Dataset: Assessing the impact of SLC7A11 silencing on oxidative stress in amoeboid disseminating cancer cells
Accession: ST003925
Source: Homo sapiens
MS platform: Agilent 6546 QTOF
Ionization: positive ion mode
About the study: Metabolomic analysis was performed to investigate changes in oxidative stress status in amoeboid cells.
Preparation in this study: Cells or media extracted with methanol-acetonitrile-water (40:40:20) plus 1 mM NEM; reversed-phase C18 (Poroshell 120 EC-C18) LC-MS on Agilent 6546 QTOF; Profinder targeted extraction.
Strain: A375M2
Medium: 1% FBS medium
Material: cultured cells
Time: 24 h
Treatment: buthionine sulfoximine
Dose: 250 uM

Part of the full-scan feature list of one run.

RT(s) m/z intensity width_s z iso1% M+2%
1054 469.145 7.7e3 6 1 33 -
1054 167.105 4.9e3 10 - - -
1054 1023.364 4.7e3 16 - - -
1054 371.275 4.2e3 40 - - -
1054 476.354 4.2e3 6 - - -
1055 191.142 2.2e4 8 1 17 -
1055 329.228 5.6e3 9 - - -
1056 271.077 1.3e4 6 - - -
1057 417.142 2.0e4 5 - - -
1057 330.947 9.3e3 7 - - -
1057 286.879 6.2e3 183 - - -
1057 325.094 5.9e3 5 - - -
1057 396.168 4.1e3 17 - - -
1058 409.179 6.3e3 9 - - -
1058 332.944 6.2e3 7 - - -
1058 354.866 4.6e3 99 - - -
1058 325.320 4.4e3 5 - - -
1059 351.176 6.2e3 6 - - -
1059 493.242 5.8e3 5 - - -
1059 963.498 5.0e3 5 1 59 -
1060 194.116 1.1e4 6 - - -
1060 491.130 5.2e3 6 - - -
1060 438.378 4.4e3 10 - - -
1061 919.474 2.1e4 6 1 47 18
1061 422.853 4.2e3 60 - - -
1062 305.282 9.6e3 31 - - -
1062 471.231 6.1e3 5 - - -
1062 914.519 6.1e3 4 - - -
1063 307.075 1.2e4 6 - - -
1063 268.090 1.1e4 5 - - -
1063 253.067 7.2e3 6 - - -
1063 532.457 6.6e3 14 - - -
1063 522.594 4.6e3 19 - - -
1063 454.168 4.5e3 8 - - -
1064 415.209 1.6e4 7 1 29 -
1064 427.165 1.0e4 5 1 28 -
1064 449.147 9.0e3 5 - - -
1064 529.355 8.9e3 14 1 45 -
1064 388.341 7.6e3 10 - - -
1064 787.511 6.3e3 7 1 60 -
1064 273.088 4.9e3 7 - - -
1064 367.170 4.2e3 4 - - -
1065 411.197 1.1e4 11 - - -
1065 179.069 1.1e4 7 1 19 -
1065 217.121 5.0e3 9 - - -
1066 399.306 5.2e3 19 - - -
1066 357.188 4.5e3 17 - - -
1067 318.314 1.2e4 5 1 25 -
1067 229.121 7.8e3 7 - - -
1067 355.280 4.2e3 32 - - -
1068 179.142 1.1e4 7 - - -
1068 330.335 8.2e3 5 1 35 -
1068 149.059 4.6e3 5 - - -
1069 281.294 8.9e3 5 - - -
1069 307.223 4.5e3 11 - - -
1070 249.108 7.7e3 6 - - -
1070 451.192 5.9e3 5 - - -
1070 314.282 5.2e3 6 - - -
1070 299.100 4.6e3 6 - - -
1070 357.165 4.1e3 6 - - -
1072 534.252 2.5e4 5 1 35 -
1072 423.197 1.1e4 5 - - -
1072 293.173 9.7e3 7 - - -
1072 331.129 7.9e3 5 - - -
1072 357.345 6.8e3 8 - - -
1072 555.180 5.0e3 6 - - -
1072 191.106 4.4e3 7 - - -
1073 840.631 7.8e3 7 1 53 -
1073 106.086 7.6e3 6 - - -
1073 679.457 5.8e3 13 - - -
1073 347.145 4.8e3 8 - - -
1073 149.095 4.1e3 16 - - -
1074 342.372 9.6e3 5 - - -
1075 191.142 1.5e4 12 1 23 -
1075 507.216 7.8e3 9 - - -
1076 407.166 9.7e3 6 - - -
1076 1085.802 5.1e3 27 1 37 -
1076 660.371 4.6e3 4 - - -
1078 373.254 5.7e3 7 - - -
1078 285.202 5.1e3 5 - - -
1078 363.139 4.5e3 5 - - -
1079 329.228 4.5e3 7 - - -
1080 414.355 5.4e3 6 - - -
1081 327.199 4.9e3 23 - - -
1082 507.218 7.4e3 12 1 33 -
1083 415.209 1.4e4 6 1 31 -
1083 337.233 1.3e4 7 1 27 -
1083 453.166 1.2e4 12 1 26 -
1083 207.137 5.5e3 8 - - -
1083 191.179 4.1e3 16 - - -
1084 435.170 7.1e3 6 - - -
1084 1085.786 7.0e3 83 - - -
1084 493.244 4.2e3 5 - - -
1085 963.499 1.5e4 6 1 59 -
1085 577.466 9.4e3 88 1 33 -
1085 251.126 6.9e3 7 - - -
1085 958.544 6.4e3 4 - - -
1085 354.345 6.2e3 8 - - -
1085 457.151 5.4e3 5 - - -
1085 358.276 5.1e3 6 - - -
